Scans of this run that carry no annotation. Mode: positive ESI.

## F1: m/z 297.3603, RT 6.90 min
[
281.172   44
281.131   48
269.993   49
261.044   47
251.235   86
249.185   100
245.968   47
233.181   45
219.104   44
200.146   41
199.128   41
176.113   47
161.092   47
145.097   58
141.092   49
127.013   47
117.070   51
112.082   48
]

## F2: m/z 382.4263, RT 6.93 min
[
336.412   85
331.065   61
328.788   71
325.305   90
323.198   100
305.210   67
285.164   74
270.311   82
269.232   69
260.129   87
252.142   72
238.093   72
192.104   63
177.049   64
156.942   63
155.107   61
110.071   71
106.077   74
]

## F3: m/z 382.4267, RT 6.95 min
[
362.275   31
341.218   43
324.211   39
323.194   48
323.165   30
314.094   32
306.211   31
305.208   100
301.128   40
271.076   31
251.084   40
240.142   33
230.101   29
191.181   42
179.032   27
163.149   31
141.062   27
119.079   37
]

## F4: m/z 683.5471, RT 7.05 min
[
680.395   27
668.333   45
667.309   48
652.237   30
614.437   27
608.275   44
607.299   56
596.259   100
582.254   28
581.249   30
567.258   31
533.248   28
533.211   29
523.265   28
520.192   32
506.214   35
260.135   25
236.144   29
]

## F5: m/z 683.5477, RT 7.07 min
[
681.353   74
673.108   56
665.305   62
597.260   69
596.267   95
581.241   99
580.267   67
571.271   66
568.262   66
567.259   66
553.226   69
533.229   100
471.216   59
461.240   58
456.356   84
219.154   58
173.095   55
163.111   62
]

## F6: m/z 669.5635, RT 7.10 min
[
667.425   77
667.380   47
667.342   51
667.277   100
653.320   46
652.281   62
651.282   66
625.308   49
624.291   47
609.261   70
591.260   74
582.286   92
566.289   53
519.238   78
439.236   44
398.899   54
389.222   55
268.097   44
]

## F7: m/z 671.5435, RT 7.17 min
[
669.284   100
653.272   42
652.277   64
594.235   42
584.260   59
567.254   60
563.237   46
557.258   47
551.254   42
539.260   76
529.235   42
440.219   53
439.123   40
390.974   41
372.731   53
322.104   42
293.131   46
209.132   48
]

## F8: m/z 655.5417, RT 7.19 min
[
653.296   35
637.262   32
605.240   45
579.257   44
578.251   65
577.246   100
575.265   29
568.326   28
567.261   36
549.245   34
521.217   31
491.210   34
258.924   27
251.054   30
202.096   29
195.080   31
192.027   28
181.156   30
]

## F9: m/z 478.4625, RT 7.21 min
[
475.295   65
444.234   55
443.298   67
442.295   100
439.336   55
430.704   58
425.233   60
420.168   51
410.025   58
402.185   55
389.199   68
331.225   51
315.164   60
222.140   55
181.086   74
141.050   51
135.114   51
55.954   86
]

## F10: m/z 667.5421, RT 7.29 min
[
650.263   38
649.262   49
622.288   15
621.274   23
618.245   19
617.236   25
591.246   28
590.250   36
589.243   100
579.252   14
561.231   17
547.207   17
544.200   14
535.174   20
534.223   28
533.220   17
503.207   20
452.225   14
]

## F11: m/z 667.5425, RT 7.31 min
[
665.468   21
652.274   20
650.268   27
649.264   30
621.276   22
618.247   20
617.236   31
590.246   50
589.246   100
585.304   19
580.247   23
579.262   27
544.209   19
534.216   31
529.178   21
516.210   35
515.201   29
505.188   19
]

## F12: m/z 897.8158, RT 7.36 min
[
895.444   100
638.601   28
628.876   30
597.186   27
553.246   26
457.185   38
419.136   25
407.172   27
363.139   28
339.104   27
283.052   25
261.108   37
259.167   27
233.111   25
207.070   28
203.070   26
198.132   26
161.096   26
]

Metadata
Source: Cyanobacteria
Instrument: maXis
Preparation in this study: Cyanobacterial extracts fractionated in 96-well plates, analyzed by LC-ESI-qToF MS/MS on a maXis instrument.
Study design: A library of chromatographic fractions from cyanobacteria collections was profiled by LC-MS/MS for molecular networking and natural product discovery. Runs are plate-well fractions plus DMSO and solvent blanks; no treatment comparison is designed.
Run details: method: LC-ESI-qToF MS/MS, maXis
Study: Cyanobacteria
